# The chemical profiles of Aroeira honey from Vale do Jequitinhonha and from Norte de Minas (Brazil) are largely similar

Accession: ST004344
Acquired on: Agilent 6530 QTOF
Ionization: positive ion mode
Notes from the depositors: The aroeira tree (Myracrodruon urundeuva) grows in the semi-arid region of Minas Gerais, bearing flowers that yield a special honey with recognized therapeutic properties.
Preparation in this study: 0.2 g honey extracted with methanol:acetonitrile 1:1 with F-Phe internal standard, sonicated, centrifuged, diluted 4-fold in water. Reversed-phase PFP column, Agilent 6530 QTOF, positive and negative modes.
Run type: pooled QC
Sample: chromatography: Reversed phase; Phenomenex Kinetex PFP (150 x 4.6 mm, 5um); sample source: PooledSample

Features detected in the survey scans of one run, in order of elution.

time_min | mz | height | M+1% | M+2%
2.71 | 274.066 | 1.1e3 | - | -
2.72 | 261.030 | 3.8e3 | - | -
2.72 | 291.040 | 2.6e3 | - | -
2.72 | 295.013 | 2.1e3 | - | -
2.72 | 247.081 | 1.8e3 | - | -
2.72 | 345.102 | 1.8e3 | - | -
2.72 | 243.018 | 1.6e3 | - | -
2.72 | 649.128 | 1.3e3 | - | -
2.72 | 186.077 | 1.2e3 | - | -
2.72 | 885.239 | 1.2e3 | - | -
2.72 | 236.993 | 1.1e3 | - | -
2.73 | 247.040 | 3.6e3 | - | -
2.73 | 307.012 | 3.3e3 | - | -
2.73 | 433.020 | 3.2e3 | - | -
2.73 | 331.061 | 3.1e3 | - | -
2.73 | 533.154 | 2.9e3 | 51 | -
2.73 | 739.160 | 2.9e3 | - | -
2.73 | 495.019 | 1.8e3 | - | -
2.73 | 641.099 | 1.6e3 | - | -
2.73 | 264.578 | 1.3e3 | - | -
2.73 | 171.026 | 1.3e3 | - | -
2.74 | 234.991 | 3.9e3 | - | -
2.74 | 759.163 | 2.2e3 | - | -
2.74 | 211.019 | 2.0e3 | - | -
2.74 | 272.964 | 1.8e3 | - | -
2.74 | 435.017 | 1.5e3 | - | -
2.74 | 131.018 | 1.4e3 | - | -
2.75 | 158.081 | 2.7e3 | - | -
2.75 | 159.024 | 2.4e3 | - | -
2.75 | 205.030 | 1.9e3 | - | -
2.75 | 182.535 | 1.7e3 | - | -
2.75 | 273.027 | 1.4e3 | - | -
2.75 | 101.023 | 1.4e3 | - | -
2.75 | 361.159 | 1.4e3 | - | -
2.75 | 152.024 | 1.2e3 | - | -
2.75 | 301.105 | 1.2e3 | - | -
2.75 | 198.969 | 4.3e3 | - | -
2.75 | 169.008 | 4.0e3 | - | -
2.75 | 597.110 | 2.2e3 | - | -
2.75 | 205.058 | 1.5e3 | - | -
2.75 | 585.118 | 1.4e3 | - | -
2.75 | 355.105 | 1.3e3 | - | -
2.75 | 511.122 | 1.2e3 | - | -
2.76 | 187.019 | 4.5e3 | - | -
2.76 | 182.997 | 3.9e3 | - | -
2.76 | 114.948 | 3.8e3 | - | -
2.76 | 124.992 | 2.9e3 | - | -
2.76 | 152.986 | 2.8e3 | - | -
2.76 | 183.048 | 2.3e3 | - | -
2.76 | 199.019 | 2.0e3 | - | -
2.76 | 137.018 | 2.0e3 | - | -
2.76 | 168.958 | 1.7e3 | - | -
2.76 | 136.047 | 1.6e3 | - | -
2.76 | 301.051 | 1.5e3 | - | -
2.76 | 140.024 | 1.4e3 | - | -
2.76 | 284.992 | 1.3e3 | - | -
2.76 | 129.014 | 1.3e3 | - | -
2.76 | 183.023 | 1.3e3 | - | -
2.76 | 100.932 | 1.2e3 | - | -
2.76 | 351.073 | 1.2e3 | - | -
2.76 | 463.072 | 1.0e3 | - | -
2.77 | 126.948 | 4.4e3 | - | -
2.77 | 146.023 | 3.4e3 | - | -
2.77 | 174.111 | 1.7e3 | - | -
2.77 | 172.096 | 1.3e3 | - | -
2.77 | 691.199 | 1.1e3 | - | -
2.77 | 182.966 | 1.1e3 | - | -
2.77 | 387.092 | 1.0e3 | - | -
2.78 | 353.595 | 1.5e3 | - | -
2.78 | 377.101 | 1.4e3 | - | -
2.78 | 184.973 | 1.2e3 | - | -
2.78 | 434.117 | 1.2e3 | - | -
2.78 | 207.028 | 1.0e3 | - | -
2.79 | 173.029 | 3.0e3 | - | -
2.79 | 161.029 | 2.9e3 | - | -
2.79 | 101.008 | 2.0e3 | - | -
2.80 | 125.021 | 4.4e3 | - | -
2.80 | 143.020 | 4.3e3 | - | -
2.80 | 233.117 | 3.5e3 | - | -
2.80 | 325.023 | 2.4e3 | - | -
2.80 | 132.102 | 1.7e3 | - | -
2.80 | 265.022 | 1.6e3 | - | -
2.80 | 274.092 | 1.3e3 | - | -
2.80 | 533.156 | 1.2e3 | - | -
2.80 | 116.013 | 1.2e3 | - | -
2.81 | 307.061 | 3.4e3 | - | -
2.81 | 337.022 | 3.1e3 | - | -
2.81 | 287.071 | 2.8e3 | - | -
2.81 | 321.049 | 2.5e3 | - | -
2.81 | 280.131 | 2.3e3 | - | -
2.81 | 230.102 | 2.2e3 | - | -
2.81 | 310.146 | 2.1e3 | - | -
2.81 | 129.054 | 2.1e3 | - | -
2.81 | 325.071 | 1.7e3 | - | -
2.81 | 156.958 | 1.5e3 | - | -
2.81 | 215.107 | 1.3e3 | - | -
2.81 | 288.142 | 1.2e3 | - | -
2.81 | 158.020 | 1.0e3 | - | -
2.81 | 445.112 | 2.2e3 | - | -
2.81 | 441.179 | 1.8e3 | - | -
2.81 | 175.021 | 1.6e3 | - | -
2.81 | 627.120 | 1.5e3 | - | -
2.81 | 157.050 | 1.3e3 | - | -
2.82 | 106.066 | 4.2e3 | - | -
2.82 | 415.104 | 3.4e3 | 21 | -
2.82 | 397.094 | 3.0e3 | - | -
2.82 | 124.040 | 2.8e3 | - | -
2.82 | 122.097 | 2.6e3 | - | -
2.82 | 170.034 | 2.1e3 | - | -
2.82 | 577.153 | 2.0e3 | - | -
2.82 | 274.130 | 2.0e3 | - | -
2.82 | 283.039 | 1.6e3 | - | -
2.82 | 293.071 | 1.4e3 | - | -
2.82 | 217.027 | 1.4e3 | - | -
2.82 | 475.074 | 1.3e3 | - | -
2.82 | 140.061 | 1.2e3 | - | -
2.82 | 591.142 | 1.1e3 | - | -
2.82 | 581.103 | 1.1e3 | - | -
2.83 | 230.055 | 4.6e3 | - | -
2.83 | 185.039 | 3.8e3 | - | -
2.83 | 110.049 | 3.1e3 | - | -
2.83 | 128.986 | 3.0e3 | - | -
2.83 | 249.030 | 2.9e3 | - | -
2.83 | 295.064 | 2.9e3 | - | -
2.83 | 465.069 | 2.6e3 | - | -
2.83 | 133.050 | 2.5e3 | - | -
2.83 | 377.104 | 2.5e3 | - | -
2.83 | 167.023 | 2.4e3 | - | -
2.83 | 302.147 | 2.0e3 | - | -
2.83 | 300.977 | 1.9e3 | - | -
2.83 | 361.088 | 1.9e3 | - | -
2.83 | 176.033 | 1.7e3 | - | -
2.83 | 427.075 | 1.6e3 | - | -
2.83 | 383.080 | 1.6e3 | - | -
2.83 | 199.027 | 1.4e3 | - | -
2.83 | 437.119 | 1.2e3 | - | -
2.83 | 279.074 | 1.1e3 | - | -
2.84 | 265.002 | 3.2e3 | - | -
2.84 | 302.143 | 2.2e3 | - | -
2.84 | 204.980 | 2.0e3 | - | -
2.84 | 319.149 | 1.6e3 | - | -
2.84 | 280.094 | 1.5e3 | - | -
2.84 | 149.055 | 1.5e3 | - | -
2.84 | 147.084 | 1.2e3 | - | -
2.84 | 288.080 | 1.2e3 | - | -
2.84 | 599.113 | 1.1e3 | - | -
2.85 | 125.071 | 4.6e3 | - | -
2.85 | 309.049 | 2.8e3 | - | -
2.85 | 479.047 | 1.7e3 | - | -
2.85 | 417.048 | 1.5e3 | - | -
2.85 | 114.060 | 1.5e3 | - | -
2.85 | 317.088 | 1.5e3 | - | -
2.85 | 318.129 | 1.2e3 | - | -
2.85 | 362.978 | 1.1e3 | - | -
2.85 | 453.031 | 1.0e3 | - | -
2.86 | 361.094 | 3.0e3 | - | -
2.86 | 322.120 | 2.0e3 | - | -
2.86 | 159.021 | 1.7e3 | - | -
2.86 | 259.078 | 1.5e3 | - | -
2.86 | 337.161 | 1.2e3 | - | -
2.86 | 451.144 | 1.0e3 | - | -
2.86 | 319.063 | 3.9e3 | - | -
2.86 | 140.986 | 2.7e3 | - | -
2.86 | 112.076 | 2.5e3 | - | -
2.86 | 280.062 | 2.2e3 | - | -
2.86 | 390.137 | 2.0e3 | - | -
2.86 | 411.092 | 1.9e3 | - | -
2.86 | 131.016 | 1.5e3 | - | -
2.86 | 203.107 | 1.5e3 | - | -
2.86 | 243.016 | 1.3e3 | - | -
2.86 | 525.137 | 1.2e3 | - | -
2.86 | 358.140 | 1.1e3 | - | -
2.86 | 335.131 | 1.1e3 | - | -
2.87 | 110.012 | 1.3e3 | - | -
2.88 | 145.009 | 3.9e3 | - | -
2.88 | 422.166 | 3.2e3 | - | -
2.88 | 279.039 | 2.0e3 | - | -
2.88 | 368.113 | 1.5e3 | - | -
2.88 | 273.070 | 1.5e3 | - | -
2.88 | 156.021 | 1.1e3 | - | -
2.89 | 296.125 | 3.3e3 | 21 | -
2.89 | 265.022 | 3.2e3 | - | -
2.89 | 143.083 | 1.4e3 | - | -
2.89 | 171.023 | 1.4e3 | - | -
2.89 | 387.039 | 1.3e3 | - | -
2.89 | 212.055 | 1.3e3 | - | -
2.89 | 236.987 | 1.3e3 | - | -
2.89 | 463.071 | 1.2e3 | - | -
2.89 | 276.145 | 1.2e3 | - | -
2.90 | 120.056 | 1.8e3 | - | -
2.90 | 307.065 | 1.7e3 | - | -
2.90 | 259.084 | 1.3e3 | - | -
2.90 | 174.991 | 1.1e3 | - | -
2.90 | 114.056 | 1.1e3 | - | -
2.91 | 272.966 | 2.0e3 | - | -
2.91 | 205.061 | 1.6e3 | - | -
2.91 | 129.014 | 1.5e3 | - | -
2.91 | 295.061 | 1.4e3 | - | -
2.91 | 234.147 | 1.4e3 | - | -
2.91 | 257.060 | 1.4e3 | - | -
